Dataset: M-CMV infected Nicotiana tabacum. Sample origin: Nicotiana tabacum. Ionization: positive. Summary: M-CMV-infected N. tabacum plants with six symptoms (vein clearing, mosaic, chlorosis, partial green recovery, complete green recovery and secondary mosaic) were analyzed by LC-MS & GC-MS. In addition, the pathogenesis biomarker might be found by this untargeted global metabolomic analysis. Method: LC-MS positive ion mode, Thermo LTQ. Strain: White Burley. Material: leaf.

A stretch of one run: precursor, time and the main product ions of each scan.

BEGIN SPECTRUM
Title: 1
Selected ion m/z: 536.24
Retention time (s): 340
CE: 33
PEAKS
281.08,779 298.37,74
299.01,245 503.04,615
519.02,999
END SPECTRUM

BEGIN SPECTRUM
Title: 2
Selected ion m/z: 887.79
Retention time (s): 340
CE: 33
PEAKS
283.09,65 531.57,41
547.40,421 548.41,173
549.43,34 575.39,38
591.47,787 592.51,101
607.42,999 608.44,371
609.51,350 610.62,53
857.71,147 858.78,87
869.59,248
END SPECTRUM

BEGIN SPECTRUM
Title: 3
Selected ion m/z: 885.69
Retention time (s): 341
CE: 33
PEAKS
283.03,81 547.44,539
548.49,145 575.45,40
579.52,47 607.43,999
608.52,251 857.82,166
858.83,65
END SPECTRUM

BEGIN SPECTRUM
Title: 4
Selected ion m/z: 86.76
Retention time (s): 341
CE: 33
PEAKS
86.04,73 86.93,999
END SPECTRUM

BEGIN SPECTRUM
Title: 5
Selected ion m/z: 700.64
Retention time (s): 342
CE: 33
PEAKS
357.37,369 358.45,36
375.07,70 429.25,619
430.25,126 669.75,239
681.43,197 682.61,173
683.45,999
END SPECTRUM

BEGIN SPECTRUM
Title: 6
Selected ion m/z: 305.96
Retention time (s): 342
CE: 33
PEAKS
118.96,32 122.97,51
159.17,50 175.15,51
179.21,130 200.15,37
203.12,34 205.19,84
215.19,356 229.04,47
231.22,110 233.22,451
247.03,36 259.27,129
260.27,32 261.06,72
271.41,411 273.13,57
287.25,162 287.94,439
289.33,999
END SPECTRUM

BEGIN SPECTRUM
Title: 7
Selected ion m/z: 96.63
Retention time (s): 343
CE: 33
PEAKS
95.93,999 96.88,148
END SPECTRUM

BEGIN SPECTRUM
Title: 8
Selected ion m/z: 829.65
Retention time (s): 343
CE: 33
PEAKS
333.32,70 453.43,40
519.39,999 520.47,224
549.43,42 551.46,762
552.57,178 731.67,52
771.62,36
END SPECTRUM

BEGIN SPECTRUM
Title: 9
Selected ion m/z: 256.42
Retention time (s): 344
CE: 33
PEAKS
82.95,67 85.02,39
85.92,41 87.90,999
93.00,52 94.92,60
96.95,82 99.96,55
102.01,897 103.00,70
106.91,38 108.82,64
111.02,56 116.05,479
120.94,55 124.81,38
129.96,259 135.09,66
144.10,167 149.32,63
158.19,166 172.26,190
186.15,193 200.13,132
214.27,155 228.30,44
237.25,56 239.05,42
END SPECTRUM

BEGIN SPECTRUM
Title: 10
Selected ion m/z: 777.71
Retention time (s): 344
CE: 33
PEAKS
495.44,165 497.36,649
498.45,118 521.46,999
522.48,233 523.43,64
END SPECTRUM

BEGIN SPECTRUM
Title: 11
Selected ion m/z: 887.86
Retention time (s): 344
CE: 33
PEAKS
283.17,60 531.46,58
547.42,61 548.49,34
591.44,999 592.55,267
607.40,182 608.58,109
609.52,346 610.46,73
869.54,310 870.60,101
END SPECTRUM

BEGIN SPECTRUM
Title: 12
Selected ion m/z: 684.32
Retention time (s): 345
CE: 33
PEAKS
267.14,40 280.97,32
325.12,88 341.13,435
355.16,176 358.72,202
429.12,999
END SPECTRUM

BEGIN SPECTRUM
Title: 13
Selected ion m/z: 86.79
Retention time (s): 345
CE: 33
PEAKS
86.01,76 86.96,999
END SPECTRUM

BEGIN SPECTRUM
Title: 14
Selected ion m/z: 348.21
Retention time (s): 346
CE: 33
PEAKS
331.10,999
END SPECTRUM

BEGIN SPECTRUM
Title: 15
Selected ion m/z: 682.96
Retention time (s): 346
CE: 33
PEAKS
264.41,324 265.29,165
347.17,191 369.37,164
371.46,158 387.21,134
403.34,136 413.27,333
425.07,429 426.11,346
427.42,232 486.23,142
497.48,254 498.71,144
519.49,999 520.54,417
521.57,151 525.46,143
609.20,127 646.81,154
649.45,122 651.64,235
659.01,142 663.84,177
664.74,772 665.77,319
667.43,636 668.95,208
END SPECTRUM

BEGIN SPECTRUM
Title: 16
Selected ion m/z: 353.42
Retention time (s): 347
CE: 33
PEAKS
216.67,119 285.04,99
289.37,197 335.43,999
336.14,260
END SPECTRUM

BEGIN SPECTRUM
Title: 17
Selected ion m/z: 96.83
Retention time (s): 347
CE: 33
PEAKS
55.02,4 96.78,999
END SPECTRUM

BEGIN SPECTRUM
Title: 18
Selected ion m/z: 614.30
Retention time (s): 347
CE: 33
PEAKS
268.10,246 283.27,398
311.36,400 314.29,318
335.46,192 337.36,148
339.28,289 341.47,159
355.32,369 356.03,432
357.21,814 358.10,610
359.25,497 479.09,179
511.53,225 522.03,275
545.22,571 546.40,734
555.39,158 563.18,148
577.84,154 579.02,261
579.85,999 580.83,230
581.57,273 595.44,869
596.47,562 597.51,459
END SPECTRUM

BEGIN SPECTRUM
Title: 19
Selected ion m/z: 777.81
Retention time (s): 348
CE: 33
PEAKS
497.49,442 498.58,92
521.48,999 522.49,240
719.75,50
END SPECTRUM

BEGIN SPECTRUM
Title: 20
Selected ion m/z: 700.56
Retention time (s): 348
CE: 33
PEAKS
269.30,40 357.39,430
358.49,40 375.13,88
411.62,44 429.28,999
430.42,138 443.39,191
444.42,31 497.58,49
539.52,48 681.34,173
682.24,71 683.51,208
END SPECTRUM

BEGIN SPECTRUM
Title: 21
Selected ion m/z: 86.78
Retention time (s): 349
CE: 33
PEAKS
86.02,83 87.01,999
END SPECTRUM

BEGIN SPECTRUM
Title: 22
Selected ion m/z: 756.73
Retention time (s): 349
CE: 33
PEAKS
419.44,163 424.17,131
455.49,742 456.53,145
475.17,142 478.70,700
481.81,201 483.68,493
487.51,212 496.54,455
500.53,999 501.48,166
503.58,193 509.58,144
523.87,269 527.60,140
579.72,645 611.65,128
675.96,127 684.89,109
687.64,250 707.86,106
720.24,120 721.84,572
724.12,289 737.80,318
739.45,225 745.88,141
END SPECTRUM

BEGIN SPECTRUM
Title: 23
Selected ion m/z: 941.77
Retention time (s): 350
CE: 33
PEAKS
497.40,68 523.44,41
659.48,999 660.53,247
685.53,741 686.54,217
779.73,102 780.75,49
END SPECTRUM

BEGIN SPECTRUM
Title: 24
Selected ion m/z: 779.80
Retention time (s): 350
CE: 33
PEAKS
497.47,146 498.46,49
521.40,205 522.45,95
523.49,90 595.71,197
596.73,85 719.53,999
720.55,356 721.61,69
END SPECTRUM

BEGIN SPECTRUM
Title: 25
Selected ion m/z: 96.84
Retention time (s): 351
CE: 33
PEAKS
95.84,999 96.94,134
END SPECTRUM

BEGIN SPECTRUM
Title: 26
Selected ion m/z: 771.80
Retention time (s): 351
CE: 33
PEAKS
491.41,60 493.37,999
494.39,206 519.45,435
520.40,98
END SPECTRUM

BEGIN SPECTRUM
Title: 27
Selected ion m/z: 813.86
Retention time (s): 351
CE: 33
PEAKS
519.39,999 520.52,223
535.47,690 536.55,147
END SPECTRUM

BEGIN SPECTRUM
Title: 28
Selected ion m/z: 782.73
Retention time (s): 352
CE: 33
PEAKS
483.49,174 497.49,359
498.47,340 499.40,76
502.23,177 503.25,68
505.42,124 507.38,48
509.61,100 510.48,56
519.52,186 520.70,123
521.78,100 523.52,349
524.52,271 597.72,123
602.65,81 618.91,51
647.41,55 683.77,52
720.13,134 720.99,176
721.66,999 722.72,220
735.57,64 747.54,53
749.05,54 764.72,113
END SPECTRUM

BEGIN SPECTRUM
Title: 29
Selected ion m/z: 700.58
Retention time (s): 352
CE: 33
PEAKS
269.28,40 357.34,463
358.31,93 375.32,71
429.44,997 430.53,71
557.06,52 613.57,44
641.45,49 654.22,35
667.64,50 668.61,31
669.68,45 681.50,400
682.88,206 683.53,999
END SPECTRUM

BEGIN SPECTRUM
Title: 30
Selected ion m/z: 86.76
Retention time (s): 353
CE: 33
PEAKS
85.91,67 86.89,999
END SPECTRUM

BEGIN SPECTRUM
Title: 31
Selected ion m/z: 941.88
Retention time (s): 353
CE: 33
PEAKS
405.33,35 497.54,61
523.57,60 659.63,999
660.65,277 685.66,974
686.62,296 779.86,120
780.89,41
END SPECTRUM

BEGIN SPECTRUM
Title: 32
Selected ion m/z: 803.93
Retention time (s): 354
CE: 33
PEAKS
519.55,36 521.52,999
522.55,217 523.54,871
524.56,183 621.60,52
745.58,157
END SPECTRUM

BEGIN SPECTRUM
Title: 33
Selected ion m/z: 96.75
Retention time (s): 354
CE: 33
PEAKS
95.94,999 96.96,164
END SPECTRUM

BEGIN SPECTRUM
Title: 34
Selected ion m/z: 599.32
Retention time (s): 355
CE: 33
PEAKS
183.09,95 191.11,179
197.18,93 209.18,164
211.27,115 221.14,161
223.22,154 249.26,113
263.36,130 265.18,100
275.32,92 277.46,118
289.32,154 319.45,107
343.49,99 361.46,137
411.45,245 427.28,136
429.35,277 493.54,95
507.47,108 509.62,152
531.56,181 549.53,999
567.01,165 567.63,847
580.95,144 581.64,589
END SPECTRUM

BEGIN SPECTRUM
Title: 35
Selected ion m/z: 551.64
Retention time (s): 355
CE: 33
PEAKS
173.09,116 175.09,207
183.14,109 184.96,108
197.33,150 209.26,188
211.13,142 223.18,204
225.19,135 235.12,112
237.17,119 251.35,115
265.20,202 277.35,131
283.27,142 285.25,109
289.19,120 317.30,112
333.50,160 345.37,261
359.35,174 397.53,141
411.36,296 429.37,350
459.61,138 495.52,398
533.62,999 534.58,111
END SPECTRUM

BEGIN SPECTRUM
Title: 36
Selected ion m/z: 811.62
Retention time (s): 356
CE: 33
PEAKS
315.40,42 519.48,999
520.40,247 533.45,837
534.54,200
END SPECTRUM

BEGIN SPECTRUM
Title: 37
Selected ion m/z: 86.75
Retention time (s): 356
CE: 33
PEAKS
86.14,123 86.96,999
END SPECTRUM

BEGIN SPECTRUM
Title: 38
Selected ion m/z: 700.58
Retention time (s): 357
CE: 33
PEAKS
357.44,92 429.37,203
430.36,32 681.24,60
682.65,42 683.50,999
END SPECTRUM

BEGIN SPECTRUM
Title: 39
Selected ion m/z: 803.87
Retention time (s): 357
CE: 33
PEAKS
519.47,999 520.46,279
521.50,646 522.54,173
523.49,425 524.46,119
525.46,342 526.46,73
745.50,58
END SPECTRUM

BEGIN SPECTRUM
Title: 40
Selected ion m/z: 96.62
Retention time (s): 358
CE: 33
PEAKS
95.87,999 96.91,119
END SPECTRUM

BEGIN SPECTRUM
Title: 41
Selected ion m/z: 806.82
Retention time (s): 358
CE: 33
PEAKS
521.66,49 522.57,32
623.55,257 624.61,98
747.64,999 748.66,340
END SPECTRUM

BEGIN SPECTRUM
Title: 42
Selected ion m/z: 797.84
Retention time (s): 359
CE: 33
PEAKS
519.50,999 520.50,255
END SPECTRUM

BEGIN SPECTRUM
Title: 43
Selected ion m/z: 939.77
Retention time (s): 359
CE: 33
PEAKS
497.50,52 521.46,67
659.55,712 660.54,218
683.52,999 684.59,322
777.71,90 778.81,41
END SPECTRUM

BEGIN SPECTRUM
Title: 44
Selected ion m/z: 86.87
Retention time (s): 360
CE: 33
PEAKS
86.04,85 86.91,999
END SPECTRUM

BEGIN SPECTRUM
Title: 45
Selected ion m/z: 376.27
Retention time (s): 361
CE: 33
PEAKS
359.19,999
END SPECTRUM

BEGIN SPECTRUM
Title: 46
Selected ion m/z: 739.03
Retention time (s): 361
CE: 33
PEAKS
263.33,58 316.56,71
321.48,61 347.47,98
450.44,78 459.67,80
465.39,152 481.72,150
482.56,764 483.54,999
484.65,187 493.61,191
510.63,115 511.62,112
556.71,99 557.64,363
574.59,79 575.68,493
576.73,137 578.52,62
677.88,63 692.44,58
705.72,102 716.18,77
719.77,496 720.78,232
721.67,90 722.81,90
END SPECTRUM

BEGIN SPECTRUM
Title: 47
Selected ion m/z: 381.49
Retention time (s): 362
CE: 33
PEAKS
138.88,211 226.92,380
237.22,367 249.99,381
251.08,97 363.28,756
364.36,999 367.54,573
END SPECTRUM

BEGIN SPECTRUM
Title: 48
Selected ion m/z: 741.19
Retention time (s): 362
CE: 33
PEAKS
381.42,999
END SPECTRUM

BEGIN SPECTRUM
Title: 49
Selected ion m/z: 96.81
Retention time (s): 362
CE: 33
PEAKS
95.79,999 96.85,110
END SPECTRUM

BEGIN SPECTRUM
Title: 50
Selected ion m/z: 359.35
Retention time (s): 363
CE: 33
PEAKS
341.41,999
END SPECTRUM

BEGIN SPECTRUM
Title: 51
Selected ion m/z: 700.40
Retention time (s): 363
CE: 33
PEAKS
269.33,39 357.34,311
375.08,60 429.32,619
430.53,82 681.13,150
681.74,73 683.34,999
END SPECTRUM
